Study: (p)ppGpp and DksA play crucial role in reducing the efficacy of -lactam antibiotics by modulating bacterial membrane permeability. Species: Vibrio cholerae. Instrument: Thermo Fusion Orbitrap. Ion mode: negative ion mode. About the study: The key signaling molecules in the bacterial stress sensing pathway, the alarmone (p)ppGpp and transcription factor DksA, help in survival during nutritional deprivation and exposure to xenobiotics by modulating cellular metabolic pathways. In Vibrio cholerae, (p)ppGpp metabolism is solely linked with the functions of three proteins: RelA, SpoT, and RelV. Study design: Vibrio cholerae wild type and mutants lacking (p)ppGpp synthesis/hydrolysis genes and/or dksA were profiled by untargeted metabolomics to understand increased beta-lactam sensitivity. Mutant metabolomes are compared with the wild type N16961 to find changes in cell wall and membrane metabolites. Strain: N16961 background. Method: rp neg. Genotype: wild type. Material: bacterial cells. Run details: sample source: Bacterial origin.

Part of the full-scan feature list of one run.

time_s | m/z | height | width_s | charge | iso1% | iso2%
645 | 77.9175 | 1.2e4 | 11 | - | - | -
645 | 563.0148 | 6.2e3 | 26 | - | - | -
645 | 346.9941 | 6.1e3 | 18 | - | - | -
645 | 395.1301 | 5.1e3 | 7 | - | - | -
647 | 311.2193 | 2.5e4 | 14 | - | - | -
647 | 91.0139 | 1.1e4 | 21 | - | - | -
647 | 431.5583 | 6.7e3 | 11 | - | - | -
647 | 341.1795 | 5.7e3 | 9 | - | - | -
648 | 802.4731 | 4.6e3 | 12 | - | - | -
650 | 299.2596 | 3.2e4 | 11 | - | - | -
650 | 537.3203 | 9.6e3 | 9 | - | - | -
650 | 327.1640 | 9.5e3 | 12 | - | - | -
650 | 619.5059 | 8.8e3 | 12 | - | - | -
650 | 188.9980 | 7.0e3 | 90 | - | - | -
650 | 265.0107 | 6.9e3 | 40 | - | - | -
650 | 335.1691 | 4.8e3 | 19 | - | - | -
652 | 746.4527 | 1.8e4 | 16 | - | - | -
652 | 218.9884 | 1.2e4 | 18 | - | - | -
652 | 465.2141 | 1.0e4 | 7 | - | - | -
652 | 463.0020 | 7.5e3 | 42 | - | - | -
652 | 389.2102 | 7.1e3 | 28 | - | - | -
652 | 334.9937 | 6.9e3 | 64 | - | - | -
652 | 128.9967 | 6.5e3 | 26 | - | - | -
652 | 159.0661 | 5.7e3 | 21 | - | - | -
652 | 183.0074 | 5.7e3 | 26 | - | - | -
652 | 133.9234 | 5.7e3 | 18 | - | - | -
652 | 547.0206 | 5.5e3 | 16 | - | - | -
652 | 231.0060 | 5.4e3 | 33 | - | - | -
652 | 392.9972 | 5.0e3 | 12 | - | - | -
654 | 549.2450 | 2.2e4 | 7 | - | - | -
654 | 751.4882 | 1.5e4 | 33 | - | - | -
654 | 818.4506 | 1.1e4 | 35 | - | - | -
654 | 399.0089 | 6.0e3 | 10 | - | - | -
654 | 267.0063 | 5.6e3 | 12 | - | - | -
654 | 483.0451 | 5.5e3 | 23 | - | - | -
654 | 205.0094 | 5.2e3 | 35 | - | - | -
654 | 195.0050 | 4.9e3 | 16 | - | - | -
655 | 464.2784 | 3.2e4 | 9 | - | - | -
655 | 810.5273 | 2.1e4 | 26 | 1 | 46 | -
655 | 341.2698 | 1.9e4 | 12 | - | - | -
655 | 94.9948 | 1.4e4 | 121 | - | - | -
655 | 218.9886 | 1.1e4 | 23 | - | - | -
655 | 90.9935 | 1.0e4 | 24 | - | - | -
655 | 517.0104 | 1.0e4 | 12 | - | - | -
655 | 306.9987 | 1.0e4 | 65 | - | - | -
655 | 465.0179 | 1.0e4 | 64 | - | - | -
655 | 657.4504 | 9.0e3 | 10 | - | - | -
655 | 502.9948 | 7.3e3 | 37 | - | - | -
655 | 690.4435 | 7.2e3 | 12 | - | - | -
655 | 406.9955 | 7.2e3 | 16 | - | - | -
655 | 354.9835 | 7.1e3 | 25 | - | - | -
655 | 565.0113 | 7.0e3 | 25 | - | - | -
655 | 583.0020 | 7.0e3 | 28 | - | - | -
655 | 145.0869 | 7.0e3 | 33 | - | - | -
655 | 432.9921 | 6.6e3 | 11 | - | - | -
655 | 497.0049 | 6.5e3 | 16 | - | - | -
655 | 348.9927 | 6.5e3 | 21 | - | - | -
655 | 415.0012 | 6.4e3 | 21 | - | - | -
655 | 479.0141 | 6.2e3 | 24 | - | - | -
655 | 103.0035 | 6.2e3 | 24 | - | - | -
655 | 426.9824 | 6.2e3 | 21 | - | - | -
655 | 165.0192 | 6.1e3 | 37 | - | - | -
655 | 294.9535 | 5.9e3 | 9 | - | - | -
655 | 565.0482 | 5.8e3 | 17 | - | - | -
655 | 174.9987 | 5.7e3 | 35 | - | - | -
655 | 497.0238 | 5.5e3 | 23 | - | - | -
655 | 595.0218 | 5.4e3 | 21 | - | - | -
655 | 445.0114 | 5.4e3 | 14 | - | - | -
655 | 631.0025 | 5.1e3 | 7 | - | - | -
655 | 416.9987 | 5.1e3 | 26 | - | - | -
655 | 613.0296 | 5.0e3 | 17 | - | - | -
657 | 257.2124 | 1.7e4 | 7 | - | - | -
657 | 305.0233 | 1.6e4 | 110 | - | - | -
657 | 796.4364 | 1.4e4 | 12 | 1 | 53 | -
657 | 337.0094 | 7.4e3 | 23 | - | - | -
657 | 173.0818 | 7.0e3 | 55 | - | - | -
657 | 415.0210 | 6.5e3 | 21 | - | - | -
657 | 739.4540 | 6.0e3 | 21 | - | - | -
657 | 663.0087 | 5.5e3 | 16 | - | - | -
657 | 157.0505 | 5.2e3 | 23 | - | - | -
657 | 356.9792 | 5.1e3 | 23 | - | - | -
657 | 457.0101 | 5.0e3 | 9 | - | - | -
657 | 400.9854 | 5.0e3 | 14 | - | - | -
659 | 250.9950 | 1.2e4 | 78 | - | - | -
659 | 718.4199 | 8.2e3 | 7 | - | - | -
659 | 252.9907 | 7.2e3 | 32 | - | - | -
659 | 143.0712 | 6.9e3 | 51 | - | - | -
659 | 481.0122 | 6.2e3 | 14 | - | - | -
659 | 186.9987 | 6.2e3 | 32 | - | - | -
659 | 453.0180 | 5.8e3 | 14 | - | - | -
660 | 378.1568 | 1.6e4 | 7 | - | - | -
660 | 459.3271 | 6.4e3 | 10 | - | - | -
662 | 529.3055 | 2.7e4 | 9 | - | - | -
662 | 321.2207 | 2.0e4 | 7 | - | - | -
662 | 986.6531 | 1.3e4 | 12 | 1 | 72 | -
662 | 77.1402 | 1.0e4 | 7 | - | - | -
662 | 125.0007 | 4.7e3 | 23 | - | - | -
664 | 573.3320 | 1.7e4 | 7 | - | - | -
664 | 127.0147 | 5.7e3 | 23 | - | - | -
664 | 132.9424 | 5.3e3 | 10 | - | - | -
664 | 130.0508 | 5.1e3 | 21 | - | - | -
666 | 326.7508 | 3.4e4 | 7 | - | - | -
666 | 323.6293 | 3.4e4 | 7 | - | - | -
666 | 369.3009 | 9.1e3 | 23 | - | - | -
666 | 326.1151 | 6.6e3 | 11 | - | - | -
667 | 326.7467 | 2.7e4 | 9 | - | - | -
667 | 323.6333 | 2.6e4 | 9 | - | - | -
667 | 673.3577 | 1.9e4 | 11 | 1 | 43 | -
667 | 439.1646 | 1.4e4 | 12 | - | - | -
667 | 651.3760 | 1.3e4 | 7 | - | - | -
667 | 505.3324 | 1.2e4 | 11 | - | - | -
667 | 341.1793 | 9.5e3 | 18 | - | - | -
667 | 81.4214 | 9.2e3 | 9 | - | - | -
667 | 202.9937 | 7.7e3 | 44 | - | - | -
667 | 410.2357 | 6.7e3 | 11 | - | - | -
667 | 72.9929 | 6.1e3 | 51 | - | - | -
669 | 410.1621 | 2.9e4 | 16 | 1 | 19 | -
669 | 383.1428 | 2.7e4 | 14 | 1 | 29 | 48
669 | 455.1422 | 2.1e4 | 16 | - | - | -
669 | 529.1464 | 2.0e4 | 14 | - | - | -
669 | 355.2855 | 1.6e4 | 5 | - | - | -
669 | 523.1296 | 1.2e4 | 14 | - | - | -
669 | 139.0763 | 1.1e4 | 122 | - | - | -
669 | 759.4988 | 1.1e4 | 26 | - | - | -
669 | 451.1303 | 9.4e3 | 11 | - | - | -
669 | 365.0244 | 5.0e3 | 19 | - | - | -
671 | 205.0294 | 6.5e3 | 44 | - | - | -
673 | 369.2201 | 2.3e4 | 9 | - | - | -
673 | 337.2753 | 1.7e4 | 14 | - | - | -
673 | 397.0106 | 6.9e3 | 55 | - | - | -
673 | 367.0025 | 5.8e3 | 16 | - | - | -
676 | 332.9982 | 1.4e4 | 52 | - | - | -
676 | 435.2106 | 1.3e4 | 9 | - | - | -
676 | 303.0074 | 9.9e3 | 90 | - | - | -
676 | 230.9863 | 9.0e3 | 92 | - | - | -
676 | 253.1447 | 8.8e3 | 87 | - | - | -
676 | 314.9883 | 6.9e3 | 33 | - | - | -
676 | 361.0100 | 5.6e3 | 16 | - | - | -
678 | 192.9288 | 2.7e4 | 80 | - | - | -
678 | 703.5121 | 2.1e4 | 43 | - | - | -
678 | 796.5116 | 1.5e4 | 20 | 1 | 40 | -
678 | 320.9981 | 1.3e4 | 97 | - | - | -
678 | 686.5328 | 1.2e4 | 11 | - | - | -
678 | 643.4345 | 1.1e4 | 42 | - | - | -
678 | 271.0012 | 1.1e4 | 108 | - | - | -
678 | 693.4714 | 9.6e3 | 53 | - | - | -
678 | 233.0044 | 9.6e3 | 81 | - | - | -
678 | 419.0324 | 9.1e3 | 96 | - | - | -
678 | 458.9887 | 8.7e3 | 45 | - | - | -
678 | 433.0116 | 8.2e3 | 69 | - | - | -
678 | 287.0125 | 8.2e3 | 67 | - | - | -
678 | 451.0388 | 8.1e3 | 45 | - | - | -
678 | 515.0146 | 7.6e3 | 30 | - | - | -
678 | 826.4824 | 7.6e3 | 9 | - | - | -
678 | 502.9949 | 7.3e3 | 23 | - | - | -
678 | 415.0011 | 7.2e3 | 39 | - | - | -
678 | 611.0142 | 6.9e3 | 14 | - | - | -
678 | 685.4818 | 6.7e3 | 37 | - | - | -
678 | 157.0505 | 5.3e3 | 14 | - | - | -
678 | 307.0028 | 5.2e3 | 14 | - | - | -
680 | 759.5184 | 3.3e4 | 39 | 1 | 47 | -
680 | 758.4963 | 3.1e4 | 28 | - | - | -
680 | 855.4625 | 2.7e4 | 30 | 1 | 49 | -
680 | 815.5067 | 2.0e4 | 41 | 1 | 51 | -
680 | 351.0091 | 1.5e4 | 21 | - | - | -
680 | 251.0926 | 1.2e4 | 108 | - | - | -
680 | 777.4459 | 1.1e4 | 39 | - | - | -
680 | 681.4954 | 1.1e4 | 7 | - | - | -
680 | 190.9937 | 1.1e4 | 104 | - | - | -
680 | 583.0390 | 1.0e4 | 36 | - | - | -
680 | 770.4207 | 9.9e3 | 12 | - | - | -
680 | 283.0014 | 9.9e3 | 67 | - | - | -
680 | 127.0011 | 9.2e3 | 112 | - | - | -
680 | 339.0084 | 8.1e3 | 72 | - | - | -
680 | 500.9989 | 8.1e3 | 62 | - | - | -
680 | 549.0171 | 7.8e3 | 46 | - | - | -
680 | 447.0076 | 7.7e3 | 49 | - | - | -
680 | 365.0041 | 7.4e3 | 85 | - | - | -
680 | 205.0094 | 6.9e3 | 23 | - | - | -
680 | 388.9857 | 6.8e3 | 28 | - | - | -
680 | 317.0028 | 6.7e3 | 21 | - | - | -
680 | 302.9874 | 6.6e3 | 87 | - | - | -
680 | 599.0138 | 6.6e3 | 12 | - | - | -
680 | 255.0063 | 6.0e3 | 32 | - | - | -
680 | 454.9943 | 5.6e3 | 12 | - | - | -
680 | 220.9843 | 5.1e3 | 18 | - | - | -
682 | 157.0117 | 2.4e4 | 75 | - | - | -
682 | 146.9232 | 1.8e4 | 69 | - | - | -
682 | 505.3325 | 1.6e4 | 7 | - | - | -
682 | 337.0295 | 1.4e4 | 99 | - | - | -
682 | 218.9886 | 1.4e4 | 16 | - | - | -
682 | 469.0291 | 1.3e4 | 67 | - | - | -
682 | 384.9357 | 1.0e4 | 18 | - | - | -
682 | 224.9957 | 9.9e3 | 74 | - | - | -
682 | 342.9997 | 9.0e3 | 33 | - | - | -
682 | 417.0167 | 8.7e3 | 60 | - | - | -
682 | 775.5465 | 8.6e3 | 37 | - | - | -
682 | 548.9987 | 8.5e3 | 20 | - | - | -
682 | 499.0200 | 8.4e3 | 69 | - | - | -
682 | 449.0232 | 8.3e3 | 83 | - | - | -
682 | 224.9992 | 8.1e3 | 14 | - | - | -
682 | 371.0147 | 8.1e3 | 30 | - | - | -
682 | 148.9187 | 7.7e3 | 110 | - | - | -
682 | 354.9835 | 7.6e3 | 52 | - | - | -
682 | 923.4496 | 6.7e3 | 12 | - | - | -
682 | 535.0010 | 6.5e3 | 27 | - | - | -
682 | 103.0035 | 6.4e3 | 25 | - | - | -
683 | 353.0043 | 1.4e4 | 99 | - | - | -
683 | 387.0261 | 1.4e4 | 67 | - | - | -
683 | 191.0137 | 1.3e4 | 92 | - | - | -
683 | 173.0031 | 9.4e3 | 39 | - | - | -
683 | 379.0007 | 8.7e3 | 37 | - | - | -
683 | 333.0182 | 8.7e3 | 97 | - | - | -
683 | 651.0264 | 7.9e3 | 36 | - | - | -
683 | 207.0050 | 7.7e3 | 73 | - | - | -
683 | 317.0232 | 7.7e3 | 53 | - | - | -
683 | 565.0113 | 7.6e3 | 21 | - | - | -
683 | 227.0113 | 7.6e3 | 65 | - | - | -
683 | 269.2124 | 7.3e3 | 11 | - | - | -
683 | 289.0082 | 7.2e3 | 34 | - | - | -
683 | 144.0665 | 7.0e3 | 60 | - | - | -
683 | 260.9165 | 6.8e3 | 16 | - | - | -
683 | 269.0057 | 6.7e3 | 76 | - | - | -
683 | 550.9957 | 6.6e3 | 20 | - | - | -
683 | 329.0038 | 6.4e3 | 23 | - | - | -
683 | 248.9220 | 6.3e3 | 12 | - | - | -
683 | 415.0209 | 6.1e3 | 32 | - | - | -
683 | 633.0358 | 6.0e3 | 12 | - | - | -
685 | 713.4379 | 1.8e4 | 36 | - | - | -
685 | 405.1931 | 1.7e4 | 9 | - | - | -
685 | 335.0138 | 1.3e4 | 69 | - | - | -
685 | 279.0072 | 1.1e4 | 62 | - | - | -
685 | 232.9319 | 1.0e4 | 64 | - | - | -
685 | 581.0056 | 8.9e3 | 16 | - | - | -
685 | 605.0044 | 8.6e3 | 43 | - | - | -
685 | 253.0107 | 8.1e3 | 57 | - | - | -
685 | 131.0712 | 7.3e3 | 21 | - | - | -
685 | 428.9984 | 5.1e3 | 9 | - | - | -
687 | 704.4877 | 3.5e4 | 16 | 1 | 38 | -
687 | 619.2481 | 2.8e4 | 9 | - | - | -
687 | 301.0119 | 6.6e3 | 41 | - | - | -
689 | 353.2157 | 3.4e4 | 41 | 1 | 24 | -
689 | 387.2672 | 2.6e4 | 7 | - | - | -
689 | 187.9418 | 2.1e4 | 74 | - | - | -
689 | 337.5433 | 1.3e4 | 9 | - | - | -
689 | 287.0326 | 6.6e3 | 80 | - | - | -
689 | 701.3892 | 6.6e3 | 11 | - | - | -
691 | 397.1586 | 2.7e4 | 18 | - | - | -
691 | 796.4365 | 1.6e4 | 18 | 1 | 50 | -
691 | 465.3046 | 9.7e3 | 23 | - | - | -
691 | 383.0149 | 9.3e3 | 85 | - | - | -
691 | 465.1461 | 7.1e3 | 11 | - | - | -
691 | 99.0086 | 7.0e3 | 42 | - | - | -
691 | 163.8973 | 5.8e3 | 9 | - | - | -
691 | 183.0116 | 5.3e3 | 9 | - | - | -
692 | 659.4664 | 3.1e4 | 41 | - | - | -
692 | 424.1778 | 2.6e4 | 18 | - | - | -
692 | 339.1215 | 1.7e4 | 18 | - | - | -
692 | 339.2765 | 1.6e4 | 20 | - | - | -
692 | 543.1625 | 1.2e4 | 16 | - | - | -
692 | 453.1804 | 1.2e4 | 16 | - | - | -
692 | 339.2595 | 1.0e4 | 9 | - | - | -
692 | 399.1558 | 8.2e3 | 14 | - | - | -
692 | 257.0055 | 6.5e3 | 57 | - | - | -
694 | 744.5564 | 2.4e4 | 36 | - | - | -
694 | 790.4193 | 1.6e4 | 12 | - | - | -
694 | 304.9868 | 1.0e4 | 104 | - | - | -
694 | 286.9964 | 1.0e4 | 78 | - | - | -
694 | 204.9930 | 9.3e3 | 73 | - | - | -
694 | 718.4203 | 8.0e3 | 11 | - | - | -
696 | 469.1580 | 3.3e4 | 18 | 1 | 27 | -
696 | 303.2001 | 3.0e4 | 12 | - | - | -
696 | 647.4563 | 2.8e4 | 36 | - | - | -
696 | 268.9857 | 1.1e4 | 121 | - | - | -
696 | 418.9960 | 9.2e3 | 74 | - | - | -
696 | 785.5150 | 8.3e3 | 27 | - | - | -
696 | 208.9843 | 8.2e3 | 81 | - | - | -
696 | 468.9926 | 7.1e3 | 57 | - | - | -
696 | 691.4559 | 6.0e3 | 14 | - | - | -
696 | 464.9983 | 5.7e3 | 16 | - | - | -
696 | 445.0114 | 5.4e3 | 12 | - | - | -
698 | 440.1510 | 2.5e4 | 7 | - | - | -
698 | 367.2313 | 1.9e4 | 20 | - | - | -
698 | 223.0200 | 1.7e4 | 92 | - | - | -
698 | 337.5476 | 1.4e4 | 12 | - | - | -
698 | 300.9920 | 1.2e4 | 67 | - | - | -
698 | 218.9885 | 1.1e4 | 11 | - | - | -
698 | 236.9993 | 8.9e3 | 101 | - | - | -
698 | 210.9999 | 7.8e3 | 64 | - | - | -
698 | 379.0002 | 7.3e3 | 7 | - | - | -
698 | 567.0073 | 7.0e3 | 36 | - | - | -
698 | 481.0119 | 5.7e3 | 14 | - | - | -
698 | 267.1439 | 5.7e3 | 14 | - | - | -
699 | 591.4131 | 2.8e4 | 9 | - | - | -
699 | 660.3689 | 2.0e4 | 7 | - | - | -
699 | 537.1456 | 1.7e4 | 20 | - | - | -
699 | 368.9996 | 1.4e4 | 103 | - | - | -
699 | 319.0026 | 1.1e4 | 52 | - | - | -
699 | 338.9886 | 1.1e4 | 113 | - | - | -
699 | 170.9874 | 9.6e3 | 71 | - | - | -
699 | 315.0073 | 9.2e3 | 71 | - | - | -
699 | 382.9949 | 7.8e3 | 90 | - | - | -
699 | 605.1332 | 5.5e3 | 13 | - | - | -
701 | 168.9893 | 2.0e4 | 80 | - | - | -
701 | 159.0074 | 1.5e4 | 104 | - | - | -
701 | 141.0556 | 1.1e4 | 119 | - | - | -
701 | 350.9886 | 9.8e3 | 71 | - | - | -
701 | 367.0199 | 8.7e3 | 81 | - | - | -
701 | 369.0355 | 7.4e3 | 62 | - | - | -
701 | 125.0007 | 6.9e3 | 14 | - | - | -
701 | 436.9865 | 6.0e3 | 18 | - | - | -
701 | 145.0869 | 5.9e3 | 14 | - | - | -
701 | 314.9883 | 5.6e3 | 12 | - | - | -
703 | 113.9261 | 2.6e4 | 57 | - | - | -
703 | 639.2470 | 1.8e4 | 7 | - | - | -
703 | 645.2640 | 1.6e4 | 7 | - | - | -
703 | 718.5430 | 9.7e3 | 14 | - | - | -
703 | 102.9318 | 9.5e3 | 43 | - | - | -
703 | 386.9900 | 9.2e3 | 76 | - | - | -
703 | 238.9949 | 8.7e3 | 67 | - | - | -
703 | 142.9924 | 7.4e3 | 81 | - | - | -
703 | 513.0179 | 5.9e3 | 36 | - | - | -
703 | 565.0112 | 5.8e3 | 14 | - | - | -
703 | 322.9774 | 5.1e3 | 16 | - | - | -
705 | 180.9893 | 1.9e4 | 99 | - | - | -
705 | 129.9362 | 1.8e4 | 53 | - | - | -
705 | 114.9339 | 1.6e4 | 64 | - | - | -
705 | 192.9894 | 1.6e4 | 124 | - | - | -
705 | 685.5299 | 1.4e4 | 13 | - | - | -
705 | 254.9899 | 1.3e4 | 69 | - | - | -
705 | 336.9936 | 1.3e4 | 60 | - | - | -
705 | 222.9836 | 1.1e4 | 104 | - | - | -
705 | 200.9981 | 1.0e4 | 119 | - | - | -
705 | 455.1424 | 8.7e3 | 25 | - | - | -
705 | 206.9886 | 8.1e3 | 99 | - | - | -
705 | 619.4347 | 7.3e3 | 20 | - | - | -
705 | 267.0063 | 5.7e3 | 39 | - | - | -
707 | 117.9285 | 3.4e4 | 66 | - | - | -
707 | 772.4671 | 2.9e4 | 20 | 1 | 42 | -
707 | 849.4449 | 1.6e4 | 32 | - | - | -
707 | 128.9496 | 1.6e4 | 61 | - | - | -
707 | 799.4871 | 1.5e4 | 20 | - | - | -
707 | 98.9390 | 1.4e4 | 52 | - | - | -
707 | 980.4415 | 1.4e4 | 12 | - | - | -
707 | 218.9888 | 1.2e4 | 18 | - | - | -
707 | 150.9987 | 1.1e4 | 46 | - | - | -
707 | 212.9956 | 1.1e4 | 101 | - | - | -
707 | 176.9521 | 9.2e3 | 41 | - | - | -
707 | 212.9792 | 8.6e3 | 80 | - | - | -
707 | 613.0122 | 6.1e3 | 16 | - | - | -
708 | 101.9336 | 3.4e4 | 55 | - | - | -
708 | 99.9256 | 3.1e4 | 59 | - | - | -
708 | 777.5043 | 2.9e4 | 18 | 1 | 45 | 29
708 | 912.4540 | 2.5e4 | 18 | 1 | 52 | -
708 | 173.9261 | 2.0e4 | 62 | - | - | -
708 | 162.9987 | 1.3e4 | 80 | - | - | -
708 | 828.4884 | 1.2e4 | 20 | - | - | -
708 | 133.9234 | 9.5e3 | 62 | - | - | -
708 | 118.9267 | 9.1e3 | 71 | - | - | -
708 | 260.9023 | 8.4e3 | 27 | - | - | -
708 | 128.9967 | 7.7e3 | 45 | - | - | -
708 | 399.0093 | 6.0e3 | 13 | - | - | -
708 | 834.4380 | 5.4e3 | 7 | - | - | -
710 | 164.8361 | 3.0e4 | 21 | - | - | -
710 | 160.9761 | 2.7e4 | 80 | - | - | -
710 | 130.9835 | 2.6e4 | 73 | - | - | -
710 | 117.9189 | 1.7e4 | 55 | - | - | -
710 | 294.9824 | 1.6e4 | 55 | - | - | -
710 | 243.9470 | 1.5e4 | 41 | - | - | -
710 | 245.0017 | 1.4e4 | 126 | - | - | -
710 | 126.8808 | 1.3e4 | 25 | - | - | -
710 | 918.4707 | 1.2e4 | 23 | - | - | -
710 | 128.8779 | 1.0e4 | 27 | - | - | -
710 | 441.1268 | 9.7e3 | 21 | - | - | -
710 | 201.8893 | 9.3e3 | 20 | - | - | -
710 | 272.9806 | 8.6e3 | 57 | - | - | -
710 | 676.4927 | 7.9e3 | 11 | - | - | -
710 | 133.0080 | 6.9e3 | 59 | - | - | -
710 | 272.9592 | 5.2e3 | 18 | - | - | -
712 | 178.9489 | 3.1e4 | 37 | - | - | -
712 | 356.9241 | 2.5e4 | 27 | - | - | -
712 | 294.8853 | 2.0e4 | 20 | - | - | -
712 | 82.9540 | 1.9e4 | 30 | - | - | -
712 | 172.8678 | 1.6e4 | 30 | - | - | -
712 | 216.9372 | 1.5e4 | 32 | - | - | -
712 | 218.9824 | 1.4e4 | 30 | - | - | -
712 | 638.8345 | 1.4e4 | 23 | - | - | -
712 | 91.0138 | 1.4e4 | 25 | - | - | -
712 | 434.8721 | 1.2e4 | 14 | - | - | -
712 | 119.9074 | 1.2e4 | 37 | - | - | -
712 | 396.1465 | 9.7e3 | 21 | - | - | -
712 | 269.8381 | 8.8e3 | 11 | - | - | -
712 | 800.4899 | 7.9e3 | 13 | - | - | -
712 | 203.8863 | 7.6e3 | 20 | - | - | -
712 | 145.9235 | 7.2e3 | 37 | - | - | -
712 | 346.8952 | 6.5e3 | 12 | - | - | -
712 | 798.4699 | 6.4e3 | 13 | - | - | -
712 | 244.9479 | 5.6e3 | 32 | - | - | -
714 | 389.8919 | 2.0e4 | 27 | - | - | -
714 | 148.9496 | 1.9e4 | 48 | - | - | -
